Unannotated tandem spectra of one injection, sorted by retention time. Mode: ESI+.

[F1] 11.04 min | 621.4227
mz 74.0970 | relInt 100
mz 147.1856 | relInt 11
mz 183.1622 | relInt 53
mz 185.1593 | relInt 12

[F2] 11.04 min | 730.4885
mz 74.0970 | relInt 100
mz 147.1856 | relInt 16
mz 183.1622 | relInt 92
mz 185.1593 | relInt 18
mz 217.9976 | relInt 3
mz 292.2283 | relInt 6
mz 294.2256 | relInt 3
mz 403.2902 | relInt 2

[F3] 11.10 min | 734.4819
mz 73.0997 | relInt 2
mz 74.0970 | relInt 100
mz 147.1854 | relInt 13
mz 183.1623 | relInt 42
mz 184.1656 | relInt 3
mz 185.1593 | relInt 45
mz 294.2249 | relInt 2
mz 303.3409 | relInt 5

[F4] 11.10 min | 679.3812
mz 57.0707 | relInt 4
mz 74.0970 | relInt 100
mz 75.1003 | relInt 4
mz 132.0551 | relInt 48
mz 134.0522 | relInt 8
mz 183.1621 | relInt 13
mz 205.1442 | relInt 8
mz 223.8572 | relInt 4
mz 241.1203 | relInt 8
mz 352.1837 | relInt 5

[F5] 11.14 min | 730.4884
mz 74.0970 | relInt 100
mz 147.1857 | relInt 15
mz 183.1623 | relInt 89
mz 185.1593 | relInt 19
mz 219.0734 | relInt 2
mz 292.2288 | relInt 5
mz 401.2945 | relInt 2
mz 403.2884 | relInt 2

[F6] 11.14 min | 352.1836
mz 74.0971 | relInt 100
mz 80.9484 | relInt 5
mz 96.0788 | relInt 15
mz 132.0552 | relInt 36
mz 134.0522 | relInt 19
mz 135.9250 | relInt 3
mz 303.3105 | relInt 4
mz 303.3469 | relInt 7

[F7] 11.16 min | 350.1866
mz 74.0970 | relInt 100
mz 80.9482 | relInt 10
mz 96.0786 | relInt 14
mz 132.0552 | relInt 55
mz 167.9268 | relInt 3
mz 329.7494 | relInt 4

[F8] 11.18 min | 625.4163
mz 50.9720 | relInt 2
mz 71.0224 | relInt 2
mz 74.0970 | relInt 100
mz 75.1005 | relInt 4
mz 147.1855 | relInt 10
mz 183.1624 | relInt 27
mz 184.1658 | relInt 3
mz 185.1594 | relInt 40
mz 303.3183 | relInt 5
mz 325.6504 | relInt 2

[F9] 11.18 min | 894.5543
mz 74.0971 | relInt 87
mz 147.1858 | relInt 20
mz 183.1623 | relInt 100
mz 185.1592 | relInt 27
mz 218.1488 | relInt 41
mz 303.3329 | relInt 9
mz 401.2934 | relInt 12
mz 403.2905 | relInt 19
mz 509.6167 | relInt 6
mz 515.7781 | relInt 7

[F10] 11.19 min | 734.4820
mz 74.0971 | relInt 100
mz 147.1857 | relInt 13
mz 183.1625 | relInt 53
mz 184.1666 | relInt 2
mz 185.1595 | relInt 56
mz 294.2256 | relInt 4
mz 303.3213 | relInt 4
mz 362.1740 | relInt 2
mz 405.2878 | relInt 2

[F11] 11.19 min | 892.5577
mz 74.0970 | relInt 62
mz 118.9571 | relInt 6
mz 147.1855 | relInt 17
mz 183.1623 | relInt 100
mz 185.1591 | relInt 16
mz 292.2291 | relInt 10
mz 401.2934 | relInt 36
mz 403.1937 | relInt 6
mz 403.2901 | relInt 21
mz 762.0546 | relInt 6

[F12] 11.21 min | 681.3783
mz 57.0707 | relInt 8
mz 74.0970 | relInt 100
mz 132.0552 | relInt 47
mz 134.0524 | relInt 18
mz 183.1618 | relInt 7
mz 205.1441 | relInt 6
mz 218.1151 | relInt 21
mz 243.1183 | relInt 5
mz 389.0964 | relInt 18
mz 390.0954 | relInt 11

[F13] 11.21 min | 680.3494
mz 57.0706 | relInt 7
mz 64.9434 | relInt 3
mz 74.0970 | relInt 100
mz 75.1004 | relInt 7
mz 132.0550 | relInt 14
mz 185.1594 | relInt 5
mz 219.1741 | relInt 13
mz 389.0935 | relInt 44
mz 526.2952 | relInt 3

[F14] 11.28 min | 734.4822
mz 74.0971 | relInt 100
mz 75.1005 | relInt 3
mz 147.1854 | relInt 15
mz 183.1624 | relInt 48
mz 184.1668 | relInt 3
mz 185.1594 | relInt 51
mz 200.1197 | relInt 3
mz 218.1276 | relInt 18
mz 294.2244 | relInt 7
mz 303.3404 | relInt 3

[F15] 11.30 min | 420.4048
mz 57.0705 | relInt 16
mz 74.0971 | relInt 100
mz 98.0086 | relInt 5
mz 303.3294 | relInt 5
mz 337.1845 | relInt 5

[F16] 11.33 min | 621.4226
mz 74.0970 | relInt 100
mz 147.1860 | relInt 9
mz 183.1623 | relInt 46
mz 185.1596 | relInt 14
mz 217.9393 | relInt 9

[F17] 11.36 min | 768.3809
mz 57.0707 | relInt 12
mz 74.0970 | relInt 100
mz 218.1791 | relInt 4
mz 219.1741 | relInt 26
mz 245.1243 | relInt 4
mz 477.1248 | relInt 61

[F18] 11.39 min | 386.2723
mz 50.1900 | relInt 4
mz 57.0707 | relInt 15
mz 62.8433 | relInt 5
mz 65.3515 | relInt 4
mz 74.0970 | relInt 100
mz 137.4643 | relInt 4
mz 156.7287 | relInt 4
mz 217.6837 | relInt 26
mz 303.3340 | relInt 9
mz 332.6060 | relInt 4

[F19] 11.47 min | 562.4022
mz 55.0782 | relInt 5
mz 57.0702 | relInt 11
mz 74.0971 | relInt 100
mz 223.8774 | relInt 14

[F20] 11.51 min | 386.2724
mz 57.0706 | relInt 18
mz 74.0971 | relInt 100
mz 91.1052 | relInt 4
mz 217.0740 | relInt 35
mz 242.0723 | relInt 4
mz 303.3265 | relInt 7

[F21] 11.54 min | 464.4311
mz 57.0704 | relInt 13
mz 74.0971 | relInt 100
mz 303.3369 | relInt 7
mz 357.1440 | relInt 6

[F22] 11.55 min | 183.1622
mz 56.9428 | relInt 4
mz 57.0706 | relInt 8
mz 72.9377 | relInt 8
mz 74.0970 | relInt 100
mz 90.9481 | relInt 3
mz 97.9690 | relInt 3
mz 113.9640 | relInt 22
mz 131.9742 | relInt 11
mz 141.9584 | relInt 4
mz 159.9688 | relInt 7

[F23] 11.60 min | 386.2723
mz 57.0706 | relInt 16
mz 74.0970 | relInt 100
mz 138.0735 | relInt 3
mz 230.0354 | relInt 3

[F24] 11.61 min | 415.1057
mz 80.9482 | relInt 24
mz 82.9453 | relInt 15
mz 218.2705 | relInt 32
mz 270.9259 | relInt 6
mz 303.3275 | relInt 12
mz 354.0126 | relInt 6
mz 357.1472 | relInt 100

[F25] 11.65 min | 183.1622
mz 56.9428 | relInt 3
mz 57.0705 | relInt 7
mz 72.9376 | relInt 9
mz 74.0970 | relInt 100
mz 90.9480 | relInt 3
mz 97.9689 | relInt 3
mz 113.9640 | relInt 27
mz 131.9746 | relInt 13
mz 141.9582 | relInt 4
mz 159.9691 | relInt 6

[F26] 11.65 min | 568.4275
mz 57.0707 | relInt 4
mz 74.0971 | relInt 100
mz 206.7588 | relInt 4
mz 303.3282 | relInt 4

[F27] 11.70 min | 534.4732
mz 57.0705 | relInt 12
mz 74.0970 | relInt 100
mz 216.2377 | relInt 6
mz 303.3459 | relInt 6

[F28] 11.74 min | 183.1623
mz 56.9430 | relInt 8
mz 57.0707 | relInt 9
mz 72.9377 | relInt 11
mz 74.0970 | relInt 100
mz 90.9482 | relInt 5
mz 113.9639 | relInt 39
mz 131.9742 | relInt 18
mz 141.9586 | relInt 5
mz 148.9769 | relInt 3
mz 159.9692 | relInt 12

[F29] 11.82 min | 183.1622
mz 56.9429 | relInt 8
mz 57.0706 | relInt 10
mz 72.9377 | relInt 17
mz 74.0970 | relInt 100
mz 90.9481 | relInt 6
mz 97.9690 | relInt 7
mz 113.9640 | relInt 52
mz 131.9744 | relInt 22
mz 141.9585 | relInt 8
mz 159.9695 | relInt 15

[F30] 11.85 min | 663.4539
mz 57.0706 | relInt 26
mz 74.0970 | relInt 5
mz 218.9275 | relInt 11
mz 265.9627 | relInt 4
mz 327.0773 | relInt 38
mz 383.1405 | relInt 46
mz 439.2032 | relInt 59
mz 495.2659 | relInt 100
mz 551.3303 | relInt 35
mz 607.3882 | relInt 11

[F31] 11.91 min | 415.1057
mz 80.9481 | relInt 23
mz 82.9452 | relInt 12
mz 151.9924 | relInt 5
mz 303.3213 | relInt 7
mz 357.1470 | relInt 100

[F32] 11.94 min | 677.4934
mz 74.0970 | relInt 100
mz 156.9718 | relInt 4
mz 217.0596 | relInt 9
mz 217.0858 | relInt 33
mz 303.3167 | relInt 5
mz 303.3477 | relInt 5
mz 357.1462 | relInt 11
mz 423.2615 | relInt 5
mz 581.9035 | relInt 5
mz 635.9521 | relInt 5

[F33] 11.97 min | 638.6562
mz 57.0705 | relInt 9
mz 74.0971 | relInt 46
mz 219.9954 | relInt 16
mz 281.2964 | relInt 21
mz 282.2793 | relInt 100
mz 299.3056 | relInt 25
mz 309.3262 | relInt 27
mz 310.3104 | relInt 90
mz 327.3359 | relInt 20
mz 565.5620 | relInt 10

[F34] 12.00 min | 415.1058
mz 80.9483 | relInt 25
mz 82.9452 | relInt 11
mz 89.9270 | relInt 4
mz 100.8981 | relInt 5
mz 218.2203 | relInt 14
mz 218.2449 | relInt 11
mz 220.7470 | relInt 5
mz 303.3406 | relInt 6
mz 310.0868 | relInt 4
mz 357.1469 | relInt 100

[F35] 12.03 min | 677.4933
mz 74.0970 | relInt 100
mz 141.1189 | relInt 5
mz 202.0754 | relInt 5
mz 244.1920 | relInt 5
mz 303.3220 | relInt 9
mz 357.1463 | relInt 10
mz 557.6332 | relInt 5
mz 593.3211 | relInt 5

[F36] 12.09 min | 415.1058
mz 57.9271 | relInt 4
mz 80.9485 | relInt 31
mz 82.9453 | relInt 11
mz 128.1162 | relInt 4
mz 222.1445 | relInt 10
mz 222.1698 | relInt 5
mz 357.1475 | relInt 100

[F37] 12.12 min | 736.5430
mz 57.0706 | relInt 14
mz 74.0970 | relInt 100
mz 78.0769 | relInt 6
mz 85.0516 | relInt 5
mz 160.9341 | relInt 6
mz 162.0854 | relInt 7
mz 224.0267 | relInt 12
mz 357.1464 | relInt 13
mz 495.2625 | relInt 11
mz 559.8262 | relInt 6

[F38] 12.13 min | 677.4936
mz 68.9632 | relInt 4
mz 74.0970 | relInt 100
mz 92.0900 | relInt 4
mz 96.9290 | relInt 5
mz 303.3224 | relInt 9
mz 328.8896 | relInt 5
mz 352.2451 | relInt 6
mz 357.1474 | relInt 13
mz 384.3617 | relInt 5
mz 518.5760 | relInt 5

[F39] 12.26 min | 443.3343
mz 74.0970 | relInt 7
mz 80.9482 | relInt 8
mz 155.8270 | relInt 4
mz 162.9520 | relInt 4
mz 217.0591 | relInt 9
mz 217.0844 | relInt 34
mz 303.3394 | relInt 10
mz 385.1778 | relInt 12
mz 435.7389 | relInt 5
mz 443.3349 | relInt 100

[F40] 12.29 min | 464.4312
mz 57.0706 | relInt 8
mz 74.0971 | relInt 100
mz 205.7837 | relInt 6
mz 217.8612 | relInt 18
mz 217.8870 | relInt 20
mz 303.3379 | relInt 7
mz 357.1458 | relInt 27

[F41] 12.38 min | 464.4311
mz 57.0709 | relInt 8
mz 58.9815 | relInt 6
mz 74.0971 | relInt 100
mz 86.8820 | relInt 5
mz 191.8134 | relInt 5
mz 247.1173 | relInt 6
mz 303.3371 | relInt 10
mz 357.1469 | relInt 30

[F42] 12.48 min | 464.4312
mz 51.0317 | relInt 5
mz 57.0705 | relInt 10
mz 74.0971 | relInt 100
mz 110.0444 | relInt 6
mz 357.1455 | relInt 35

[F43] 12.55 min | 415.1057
mz 80.9484 | relInt 26
mz 82.9455 | relInt 9
mz 90.9773 | relInt 4
mz 218.0676 | relInt 18
mz 277.0256 | relInt 3
mz 303.3573 | relInt 3
mz 357.0964 | relInt 5
mz 357.1468 | relInt 100

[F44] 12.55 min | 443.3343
mz 80.9485 | relInt 4
mz 136.1277 | relInt 3
mz 303.3441 | relInt 6
mz 306.0299 | relInt 3
mz 385.1776 | relInt 11
mz 443.3352 | relInt 100

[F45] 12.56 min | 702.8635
mz 80.9484 | relInt 7
mz 90.9770 | relInt 76
mz 158.9642 | relInt 67
mz 210.2372 | relInt 6
mz 217.0721 | relInt 58
mz 226.9513 | relInt 100
mz 303.3198 | relInt 12
mz 344.8349 | relInt 6

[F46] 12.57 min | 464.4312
mz 57.0705 | relInt 8
mz 70.8994 | relInt 6
mz 74.0970 | relInt 100
mz 108.9008 | relInt 6
mz 303.3286 | relInt 9
mz 357.1475 | relInt 35

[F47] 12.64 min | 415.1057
mz 73.0471 | relInt 8
mz 76.0830 | relInt 4
mz 80.9484 | relInt 30
mz 82.9454 | relInt 8
mz 91.0576 | relInt 8
mz 104.9386 | relInt 4
mz 233.2843 | relInt 4
mz 303.3181 | relInt 4
mz 344.9743 | relInt 5
mz 357.1472 | relInt 100

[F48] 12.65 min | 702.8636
mz 84.1063 | relInt 5
mz 89.0603 | relInt 5
mz 90.9771 | relInt 65
mz 108.8720 | relInt 5
mz 129.9873 | relInt 6
mz 158.9642 | relInt 53
mz 226.9515 | relInt 100
mz 303.3125 | relInt 7
mz 303.3465 | relInt 9
mz 517.0095 | relInt 5

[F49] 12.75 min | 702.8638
mz 80.9481 | relInt 5
mz 90.9771 | relInt 61
mz 129.9878 | relInt 8
mz 158.9639 | relInt 52
mz 218.0590 | relInt 22
mz 226.9515 | relInt 100
mz 231.7710 | relInt 4
mz 303.3472 | relInt 6
mz 362.9273 | relInt 6
mz 645.3768 | relInt 4

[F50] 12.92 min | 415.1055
mz 66.0018 | relInt 4
mz 71.9331 | relInt 3
mz 73.0472 | relInt 3
mz 73.8996 | relInt 3
mz 80.9483 | relInt 26
mz 82.9453 | relInt 11
mz 90.9769 | relInt 5
mz 217.2718 | relInt 21
mz 303.3300 | relInt 8
mz 357.1473 | relInt 100

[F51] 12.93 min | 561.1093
mz 74.0971 | relInt 5
mz 110.9097 | relInt 5
mz 141.0536 | relInt 5
mz 357.1470 | relInt 100
mz 402.0940 | relInt 6
mz 425.1365 | relInt 10

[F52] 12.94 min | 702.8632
mz 80.9483 | relInt 4
mz 90.9771 | relInt 71
mz 158.9641 | relInt 56
mz 177.8558 | relInt 4
mz 182.9691 | relInt 4
mz 226.9514 | relInt 100
mz 230.8755 | relInt 4
mz 303.3396 | relInt 7
mz 362.9270 | relInt 8
mz 371.1624 | relInt 5

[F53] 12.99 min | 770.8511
mz 80.9484 | relInt 7
mz 90.9771 | relInt 67
mz 154.0003 | relInt 6
mz 158.9641 | relInt 66
mz 218.0269 | relInt 6
mz 226.9516 | relInt 100
mz 303.3146 | relInt 17
mz 303.3550 | relInt 10
mz 371.1622 | relInt 10
mz 745.4105 | relInt 6

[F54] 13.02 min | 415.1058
mz 73.0473 | relInt 17
mz 80.9485 | relInt 26
mz 82.9451 | relInt 12
mz 90.9768 | relInt 9
mz 91.0579 | relInt 26
mz 146.1308 | relInt 4
mz 264.7863 | relInt 4
mz 303.3364 | relInt 6
mz 344.9747 | relInt 18
mz 357.1471 | relInt 100

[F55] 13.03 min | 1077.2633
mz 74.9405 | relInt 6
mz 91.0576 | relInt 7
mz 158.9642 | relInt 6
mz 217.8672 | relInt 13
mz 217.8925 | relInt 33
mz 218.2450 | relInt 6
mz 483.1390 | relInt 6
mz 855.0579 | relInt 6
mz 1075.7430 | relInt 6
mz 1077.2645 | relInt 100

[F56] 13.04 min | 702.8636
mz 90.9772 | relInt 73
mz 126.0249 | relInt 4
mz 129.9878 | relInt 8
mz 154.0244 | relInt 4
mz 158.9640 | relInt 68
mz 226.9273 | relInt 7
mz 226.9514 | relInt 100
mz 303.3170 | relInt 7
mz 303.3513 | relInt 4
mz 371.1628 | relInt 7

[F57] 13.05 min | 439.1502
mz 60.0054 | relInt 3
mz 103.0734 | relInt 4
mz 152.1172 | relInt 4
mz 217.2381 | relInt 14
mz 217.2645 | relInt 18
mz 303.3201 | relInt 8
mz 328.7278 | relInt 4
mz 371.1625 | relInt 100
mz 412.1881 | relInt 6

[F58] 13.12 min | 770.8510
mz 90.9772 | relInt 63
mz 158.9642 | relInt 58
mz 217.8124 | relInt 14
mz 217.8404 | relInt 13
mz 226.9273 | relInt 7
mz 226.9516 | relInt 100
mz 294.9386 | relInt 5
mz 362.9266 | relInt 11
mz 371.1653 | relInt 5

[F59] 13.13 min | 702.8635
mz 90.9772 | relInt 70
mz 98.0197 | relInt 3
mz 113.1424 | relInt 3
mz 129.9876 | relInt 5
mz 158.9642 | relInt 58
mz 226.9514 | relInt 100
mz 362.9262 | relInt 6
mz 371.1602 | relInt 8
mz 451.8319 | relInt 3
mz 565.8980 | relInt 4

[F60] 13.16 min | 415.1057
mz 73.0475 | relInt 17
mz 80.9486 | relInt 30
mz 82.9455 | relInt 16
mz 90.9772 | relInt 8
mz 91.0578 | relInt 35
mz 116.0695 | relInt 5
mz 283.8481 | relInt 5
mz 338.6824 | relInt 6
mz 344.9761 | relInt 38
mz 357.1472 | relInt 100

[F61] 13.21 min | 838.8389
mz 90.9771 | relInt 49
mz 158.9640 | relInt 53
mz 216.9220 | relInt 6
mz 226.9514 | relInt 100
mz 282.3126 | relInt 6
mz 294.9400 | relInt 7
mz 295.7918 | relInt 6
mz 362.9274 | relInt 18
mz 371.1630 | relInt 7
mz 430.9134 | relInt 6

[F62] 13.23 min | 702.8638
mz 90.9771 | relInt 68
mz 129.9879 | relInt 5
mz 158.9641 | relInt 67
mz 218.0847 | relInt 6
mz 218.1103 | relInt 18
mz 226.9517 | relInt 100
mz 294.9384 | relInt 4
mz 303.3198 | relInt 4
mz 362.9259 | relInt 4
mz 371.1625 | relInt 10

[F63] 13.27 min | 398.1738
mz 74.0964 | relInt 5
mz 131.1617 | relInt 6
mz 217.0820 | relInt 35
mz 217.1088 | relInt 20
mz 238.2208 | relInt 6
mz 303.3340 | relInt 12
mz 357.1476 | relInt 100

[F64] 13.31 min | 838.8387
mz 90.9771 | relInt 61
mz 158.9641 | relInt 55
mz 217.1342 | relInt 42
mz 226.9515 | relInt 100
mz 277.9073 | relInt 5
mz 303.3462 | relInt 6
mz 362.9253 | relInt 16
mz 371.1606 | relInt 6
mz 430.9135 | relInt 9
mz 647.6362 | relInt 5

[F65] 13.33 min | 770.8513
mz 90.9772 | relInt 54
mz 129.9879 | relInt 4
mz 158.9641 | relInt 49
mz 210.1848 | relInt 13
mz 220.8657 | relInt 14
mz 226.9516 | relInt 100
mz 227.2106 | relInt 6
mz 362.9263 | relInt 10
mz 371.1616 | relInt 9
mz 618.4181 | relInt 4

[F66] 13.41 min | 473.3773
mz 74.0971 | relInt 100
mz 80.9486 | relInt 9
mz 303.3138 | relInt 14
mz 357.1458 | relInt 18

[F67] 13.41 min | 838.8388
mz 90.9771 | relInt 43
mz 158.9639 | relInt 47
mz 226.9273 | relInt 7
mz 226.9514 | relInt 100
mz 294.9392 | relInt 6
mz 303.3289 | relInt 12
mz 362.9258 | relInt 19
mz 371.1583 | relInt 5
mz 430.9173 | relInt 5
mz 436.2375 | relInt 5

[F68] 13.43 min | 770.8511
mz 90.9771 | relInt 59
mz 158.9639 | relInt 51
mz 217.2328 | relInt 27
mz 217.2582 | relInt 5
mz 226.9512 | relInt 100
mz 303.3330 | relInt 8
mz 362.9252 | relInt 10
mz 371.1616 | relInt 5

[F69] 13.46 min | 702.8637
mz 80.9483 | relInt 3
mz 89.0600 | relInt 3
mz 90.9771 | relInt 69
mz 129.9879 | relInt 3
mz 158.9642 | relInt 58
mz 226.9514 | relInt 100
mz 226.9771 | relInt 5
mz 294.9377 | relInt 3
mz 362.9273 | relInt 5
mz 371.1621 | relInt 5

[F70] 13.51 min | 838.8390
mz 90.9771 | relInt 37
mz 158.9642 | relInt 47
mz 226.9513 | relInt 100
mz 268.3050 | relInt 5
mz 294.9389 | relInt 6
mz 351.4136 | relInt 5
mz 362.9270 | relInt 22
mz 427.6909 | relInt 5
mz 430.9107 | relInt 6
mz 820.2714 | relInt 6

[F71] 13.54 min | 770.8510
mz 90.9771 | relInt 51
mz 129.9877 | relInt 4
mz 158.9640 | relInt 59
mz 181.1651 | relInt 3
mz 218.0665 | relInt 24
mz 226.9277 | relInt 7
mz 226.9515 | relInt 100
mz 362.9250 | relInt 10

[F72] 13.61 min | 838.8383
mz 90.9771 | relInt 49
mz 106.8650 | relInt 4
mz 128.0459 | relInt 4
mz 158.9641 | relInt 46
mz 226.9513 | relInt 100
mz 226.9769 | relInt 5
mz 303.3182 | relInt 8
mz 327.0648 | relInt 4
mz 362.9260 | relInt 13
mz 430.9144 | relInt 4

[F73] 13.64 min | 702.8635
mz 90.9771 | relInt 75
mz 129.9875 | relInt 3
mz 158.9640 | relInt 63
mz 217.0242 | relInt 24
mz 226.9514 | relInt 100
mz 243.0557 | relInt 3
mz 303.3252 | relInt 5
mz 304.9728 | relInt 3
mz 362.9265 | relInt 4
mz 371.1657 | relInt 4

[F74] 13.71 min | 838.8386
mz 90.9771 | relInt 47
mz 158.9642 | relInt 51
mz 226.9515 | relInt 100
mz 303.3464 | relInt 8
mz 362.9250 | relInt 14
mz 371.1636 | relInt 5
mz 430.9145 | relInt 7
mz 618.1104 | relInt 4

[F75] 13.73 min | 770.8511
mz 90.9772 | relInt 71
mz 129.9873 | relInt 5
mz 158.9639 | relInt 53
mz 181.7941 | relInt 3
mz 218.0644 | relInt 22
mz 226.9514 | relInt 100
mz 267.9133 | relInt 4
mz 362.9239 | relInt 9
mz 371.1589 | relInt 4
mz 620.7388 | relInt 3

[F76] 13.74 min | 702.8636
mz 90.9772 | relInt 77
mz 158.9642 | relInt 66
mz 217.0163 | relInt 19
mz 217.0417 | relInt 4
mz 226.9515 | relInt 100
mz 226.9770 | relInt 4
mz 303.3151 | relInt 4
mz 303.3486 | relInt 3
mz 362.9259 | relInt 3
mz 371.1612 | relInt 5

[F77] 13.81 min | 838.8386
mz 90.9771 | relInt 48
mz 129.9872 | relInt 4
mz 158.9641 | relInt 55
mz 179.8288 | relInt 4
mz 226.9516 | relInt 100
mz 243.0173 | relInt 4
mz 294.9384 | relInt 5
mz 362.9254 | relInt 19
mz 372.1598 | relInt 4
mz 430.9143 | relInt 7

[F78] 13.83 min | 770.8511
mz 69.1025 | relInt 3
mz 80.9481 | relInt 3
mz 90.9772 | relInt 58
mz 158.9642 | relInt 55
mz 190.9462 | relInt 3
mz 218.0702 | relInt 20
mz 226.9514 | relInt 100
mz 294.9399 | relInt 5
mz 362.9259 | relInt 11
mz 371.1638 | relInt 4

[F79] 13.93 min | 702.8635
mz 90.9771 | relInt 65
mz 129.9871 | relInt 3
mz 158.9640 | relInt 53
mz 226.9513 | relInt 100
mz 226.9772 | relInt 4
mz 294.9384 | relInt 3
mz 303.3091 | relInt 3
mz 303.3443 | relInt 4
mz 362.9245 | relInt 5
mz 371.1623 | relInt 4

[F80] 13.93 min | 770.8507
mz 90.9772 | relInt 66
mz 129.9872 | relInt 4
mz 158.9641 | relInt 57
mz 226.9514 | relInt 100
mz 226.9771 | relInt 4
mz 294.9403 | relInt 5
mz 303.3191 | relInt 6
mz 362.9244 | relInt 9
mz 371.1609 | relInt 5
mz 536.4276 | relInt 3

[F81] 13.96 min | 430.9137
mz 80.9484 | relInt 9
mz 90.9772 | relInt 49
mz 158.9640 | relInt 24
mz 226.9511 | relInt 10
mz 349.1732 | relInt 3
mz 371.1615 | relInt 4
mz 383.1725 | relInt 6
mz 385.1903 | relInt 6
mz 403.1999 | relInt 100
mz 426.2157 | relInt 19

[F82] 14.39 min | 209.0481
mz 57.0705 | relInt 16
mz 82.0529 | relInt 13
mz 111.0672 | relInt 12
mz 125.0824 | relInt 29
mz 155.9744 | relInt 12
mz 185.9986 | relInt 13
mz 193.0160 | relInt 13
mz 203.9381 | relInt 30
mz 207.0340 | relInt 28
mz 209.0473 | relInt 100

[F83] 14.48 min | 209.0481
mz 57.0706 | relInt 14
mz 73.0475 | relInt 14
mz 117.9592 | relInt 16
mz 125.0822 | relInt 32
mz 167.0553 | relInt 15
mz 191.0041 | relInt 13
mz 193.0163 | relInt 13
mz 203.9389 | relInt 36
mz 207.0336 | relInt 32
mz 209.0476 | relInt 100

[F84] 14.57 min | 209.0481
mz 73.0474 | relInt 19
mz 117.9596 | relInt 19
mz 119.0731 | relInt 12
mz 125.0824 | relInt 15
mz 155.9752 | relInt 17
mz 167.0561 | relInt 15
mz 193.0161 | relInt 14
mz 203.9382 | relInt 48
mz 207.0321 | relInt 23
mz 209.0473 | relInt 100

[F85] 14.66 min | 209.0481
mz 117.9593 | relInt 27
mz 155.9741 | relInt 32
mz 167.0553 | relInt 15
mz 185.9279 | relInt 15
mz 192.9819 | relInt 13
mz 194.9957 | relInt 19
mz 203.8803 | relInt 26
mz 203.9378 | relInt 32
mz 207.0315 | relInt 22
mz 209.0477 | relInt 100

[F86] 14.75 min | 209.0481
mz 57.0706 | relInt 17
mz 67.9356 | relInt 24
mz 117.9596 | relInt 100
mz 135.9707 | relInt 34
mz 155.9747 | relInt 40
mz 185.9268 | relInt 34
mz 185.9986 | relInt 23
mz 203.8813 | relInt 38
mz 203.9383 | relInt 85
mz 209.0478 | relInt 87

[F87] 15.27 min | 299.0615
mz 55.9565 | relInt 16
mz 73.0474 | relInt 33
mz 83.9289 | relInt 19
mz 91.0577 | relInt 36
mz 141.9025 | relInt 20
mz 218.0300 | relInt 99
mz 268.9948 | relInt 20
mz 283.0281 | relInt 18
mz 285.0294 | relInt 100
mz 299.0614 | relInt 90

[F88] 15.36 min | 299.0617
mz 73.0477 | relInt 20
mz 91.0576 | relInt 16
mz 218.0223 | relInt 94
mz 268.9973 | relInt 28
mz 283.8322 | relInt 13
mz 285.0287 | relInt 67
mz 299.0620 | relInt 100

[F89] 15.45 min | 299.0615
mz 65.9265 | relInt 16
mz 84.0915 | relInt 12
mz 91.0577 | relInt 17
mz 221.0280 | relInt 42
mz 233.8481 | relInt 14
mz 268.9950 | relInt 17
mz 285.0288 | relInt 100
mz 299.0599 | relInt 71

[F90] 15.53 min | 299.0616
mz 70.9950 | relInt 16
mz 73.0476 | relInt 21
mz 92.9708 | relInt 16
mz 111.8930 | relInt 13
mz 260.1495 | relInt 18
mz 268.9976 | relInt 30
mz 285.0287 | relInt 100
mz 299.0621 | relInt 93

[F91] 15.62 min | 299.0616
mz 73.0471 | relInt 19
mz 84.0353 | relInt 15
mz 91.0582 | relInt 22
mz 193.7681 | relInt 14
mz 219.8834 | relInt 64
mz 268.9966 | relInt 35
mz 285.0289 | relInt 100
mz 292.8566 | relInt 14
mz 299.0619 | relInt 69

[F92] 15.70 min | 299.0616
mz 73.0473 | relInt 21
mz 77.9654 | relInt 16
mz 91.0579 | relInt 23
mz 145.1284 | relInt 15
mz 180.9413 | relInt 19
mz 204.7676 | relInt 14
mz 219.8709 | relInt 37
mz 268.9977 | relInt 30
mz 285.0289 | relInt 85
mz 299.0615 | relInt 100

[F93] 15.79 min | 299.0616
mz 73.0472 | relInt 26
mz 121.1070 | relInt 18
mz 156.0625 | relInt 23
mz 182.7829 | relInt 17
mz 183.1631 | relInt 16
mz 268.9963 | relInt 32
mz 285.0290 | relInt 100
mz 299.0613 | relInt 88

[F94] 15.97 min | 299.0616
mz 69.8850 | relInt 19
mz 73.0472 | relInt 23
mz 91.0578 | relInt 41
mz 268.9963 | relInt 38
mz 285.0298 | relInt 90
mz 299.0620 | relInt 100

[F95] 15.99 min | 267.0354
mz 73.0475 | relInt 100
mz 75.0254 | relInt 12
mz 91.0580 | relInt 95
mz 197.2358 | relInt 12
mz 227.0221 | relInt 18
mz 229.0007 | relInt 49
mz 248.9866 | relInt 15
mz 252.9844 | relInt 28
mz 265.0189 | relInt 16
mz 267.0328 | relInt 23

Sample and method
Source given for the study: environmental samples
Instrument: Q Exactive
Preparation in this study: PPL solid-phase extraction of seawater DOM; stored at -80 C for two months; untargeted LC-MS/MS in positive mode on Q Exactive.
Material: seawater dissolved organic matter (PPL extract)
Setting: shipboard incubation experiment
Method: LC-MS/MS positive mode, Q Exactive
Data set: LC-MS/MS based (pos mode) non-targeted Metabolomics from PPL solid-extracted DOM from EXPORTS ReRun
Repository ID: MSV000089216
